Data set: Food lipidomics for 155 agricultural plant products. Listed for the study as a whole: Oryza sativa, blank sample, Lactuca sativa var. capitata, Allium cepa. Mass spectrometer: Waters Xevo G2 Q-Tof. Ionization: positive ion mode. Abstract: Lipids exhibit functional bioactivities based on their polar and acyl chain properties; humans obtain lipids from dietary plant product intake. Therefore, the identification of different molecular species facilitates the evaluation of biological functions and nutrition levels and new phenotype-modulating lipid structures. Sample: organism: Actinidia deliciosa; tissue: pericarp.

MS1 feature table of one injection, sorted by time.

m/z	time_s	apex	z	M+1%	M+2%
139.122	402	3.4e2	-	-	-
929.610	402	9.6e2	1	80	-
137.109	403	3.4e2	-	-	-
756.542	403	3.3e2	-	-	-
929.631	403	5.8e2	-	-	-
167.037	403	5.0e2	-	-	-
338.340	403	4.5e2	-	-	-
714.485	403	4.1e2	-	-	-
734.628	403	3.6e2	-	-	-
911.737	403	2.8e2	-	-	-
1464.982	403	6.1e2	-	-	-
750.624	403	4.0e2	-	-	-
118.088	403	4.0e2	-	-	-
886.559	403	5.8e2	-	-	-
1052.806	403	3.0e2	-	-	-
1027.811	404	4.7e2	-	-	-
171.149	404	4.5e2	-	-	-
708.686	404	3.8e2	-	-	-
910.751	404	3.6e2	1	45	-
301.219	404	3.2e2	-	-	-
886.722	404	5.1e2	-	-	-
886.761	404	5.0e2	-	-	-
1465.972	405	6.0e2	-	-	-
183.152	405	2.9e2	-	-	-
929.589	405	3.9e2	-	-	-
156.138	405	3.1e2	-	-	-
129.108	406	3.7e2	-	-	-
720.649	406	4.0e2	-	-	-
139.121	406	3.5e2	-	-	-
190.959	406	9.4e2	-	-	-
1053.813	406	4.9e2	-	-	-
114.091	406	4.6e2	-	-	-
721.656	406	4.4e2	-	-	-
125.106	406	6.7e2	-	-	-
784.595	406	3.2e2	-	-	-
207.158	407	3.2e2	-	-	-
710.684	407	6.1e2	-	-	-
128.108	407	5.2e2	-	-	-
756.541	407	4.1e2	-	-	-
948.707	407	3.8e2	-	-	-
716.526	408	6.0e2	-	-	-
688.495	408	3.9e2	-	-	-
409.381	408	4.3e2	-	-	-
155.117	408	3.2e2	-	-	-
779.641	408	3.1e2	-	-	-
957.781	408	3.9e2	-	-	-
736.636	408	3.6e2	-	-	-
766.655	408	3.3e2	-	-	-
958.764	408	3.1e2	-	-	-
188.954	408	5.8e2	-	-	-
1465.997	408	3.3e2	-	-	-
690.502	409	3.8e2	-	-	-
183.146	409	3.7e2	-	-	-
885.563	409	3.5e2	1	71	-
128.105	409	3.6e2	-	-	-
1053.840	409	9.3e2	-	-	-
171.153	409	4.4e2	-	-	-
301.214	409	3.3e2	-	-	-
149.026	409	9.9e2	-	-	-
798.663	409	4.7e2	-	-	-
714.478	410	3.4e2	-	-	-
749.634	410	3.4e2	-	-	-
859.730	410	3.1e2	-	-	-
816.681	410	1.0e3	-	-	-
111.092	410	6.4e2	-	-	-
689.582	410	4.3e2	-	-	-
129.103	410	3.4e2	-	-	-
1078.863	410	2.9e2	-	-	-
873.591	410	7.3e2	-	-	-
125.109	410	6.0e2	-	-	-
729.553	410	3.9e2	-	-	-
750.635	410	3.6e2	-	-	-
690.580	410	4.3e2	-	-	-
712.496	410	3.5e2	-	-	-
799.652	411	7.8e2	-	-	-
167.036	411	4.8e2	-	-	-
688.577	411	4.3e2	-	-	-
1464.988	411	4.2e2	-	-	-
688.497	411	4.1e2	-	-	-
155.119	411	4.0e2	-	-	-
392.284	411	3.9e2	-	-	-
798.637	411	9.3e2	-	-	-
139.126	411	4.1e2	-	-	-
671.585	411	4.9e2	-	-	-
797.644	411	3.3e2	-	-	-
147.934	411	6.4e2	-	-	-
397.374	411	4.1e2	-	-	-
885.548	412	3.7e2	-	-	-
947.295	412	3.2e2	-	-	-
171.147	412	7.3e2	-	-	-
689.577	412	4.1e2	-	-	-
800.653	412	3.6e2	-	-	-
718.545	412	2.9e2	-	-	-
169.136	413	7.7e2	-	-	-
765.637	413	3.1e2	-	-	-
673.590	413	9.4e2	-	-	-
874.742	413	6.9e2	1	55	-
873.575	413	6.6e2	-	-	-
801.667	413	5.0e2	-	-	-
688.488	413	2.9e2	-	-	-
427.381	413	3.9e2	-	-	-
681.615	413	5.9e2	1	43	-
802.684	413	5.5e2	-	-	-
427.367	413	3.7e2	-	-	-
147.931	414	9.8e2	-	-	-
195.135	414	3.4e2	-	-	-
170.125	414	9.4e2	-	-	-
188.959	414	5.4e2	-	-	-
864.651	414	3.4e2	-	-	-
875.763	414	3.3e2	-	-	-
766.643	414	5.5e2	-	-	-
395.361	414	5.1e2	-	-	-
338.334	414	4.0e2	-	-	-
812.663	414	9.5e2	-	-	-
151.125	414	3.4e2	-	-	-
803.714	414	3.0e2	-	-	-
142.122	415	4.2e2	-	-	-
712.482	415	4.2e2	-	-	-
183.150	415	4.1e2	-	-	-
865.629	415	6.4e2	-	-	-
393.354	415	3.8e2	-	-	-
149.023	415	7.5e2	-	-	-
125.113	415	5.2e2	-	-	-
782.645	415	3.3e2	-	-	-
114.093	415	4.7e2	-	-	-
885.530	415	3.3e2	-	-	-
891.696	415	2.9e2	-	-	-
864.627	416	6.4e2	-	-	-
813.673	416	5.5e2	-	-	-
1078.872	416	4.1e2	-	-	-
929.731	417	5.8e2	-	-	-
681.627	417	4.8e2	-	-	-
585.524	417	4.5e2	-	-	-
338.342	417	4.4e2	1	33	-
1016.827	417	2.8e2	-	-	-
930.737	417	8.0e2	-	-	-
974.802	417	4.5e2	1	98	-
301.214	417	3.3e2	-	-	-
209.079	417	3.2e2	-	-	-
722.635	417	3.1e2	-	-	-
749.673	417	4.9e2	-	-	-
1004.799	417	3.7e2	-	-	-
392.289	417	3.6e2	-	-	-
167.034	417	3.5e2	-	-	-
237.003	417	3.4e2	-	-	-
814.648	418	6.2e2	-	-	-
713.577	418	4.2e2	-	-	-
665.624	418	3.1e2	-	-	-
931.763	418	4.8e2	1	37	-
826.795	418	4.6e2	-	-	-
890.725	418	4.5e2	-	-	-
887.736	418	4.1e2	-	-	-
1078.841	418	3.3e2	-	-	-
394.353	418	3.1e2	-	-	-
688.501	418	4.0e2	-	-	-
183.146	418	3.7e2	-	-	-
944.749	418	3.0e2	-	-	-
876.714	418	9.6e2	-	-	-
886.751	418	8.1e2	-	-	-
183.150	418	6.4e2	-	-	-
723.654	418	6.1e2	-	-	-
393.351	418	5.6e2	-	-	-
813.688	418	4.4e2	-	-	-
827.784	418	3.5e2	-	-	-
750.665	419	9.9e2	1	77	-
736.646	419	3.9e2	-	-	-
615.618	419	6.2e2	-	-	-
563.574	419	5.3e2	-	-	-
398.394	419	3.1e2	-	-	-
890.705	419	7.2e2	-	-	-
614.610	419	5.4e2	-	-	-
1468.020	419	4.0e2	-	-	-
169.137	420	6.8e2	-	-	-
190.957	420	5.2e2	-	-	-
167.032	420	4.6e2	-	-	-
675.590	420	4.5e2	-	-	-
840.699	420	3.2e2	-	-	-
139.124	420	3.1e2	-	-	-
888.714	420	6.3e2	-	-	-
427.378	420	5.2e2	-	-	-
943.741	420	4.9e2	-	-	-
714.513	420	3.8e2	-	-	-
887.770	420	3.5e2	-	-	-
519.297	420	3.4e2	-	-	-
520.511	420	2.9e2	-	-	-
846.288	420	8.9e2	-	-	-
876.692	420	6.8e2	-	-	-
826.781	420	4.7e2	-	-	-
944.715	420	3.7e2	-	-	-
535.434	420	3.7e2	-	-	-
710.474	420	3.3e2	-	-	-
778.663	420	3.2e2	-	-	-
722.649	421	4.8e2	-	-	-
155.116	421	4.4e2	-	-	-
396.376	421	3.8e2	-	-	-
170.122	421	3.7e2	-	-	-
736.656	421	9.2e2	1	14	29
183.150	421	7.6e2	-	-	-
674.583	421	4.7e2	-	-	-
151.120	421	4.6e2	-	-	-
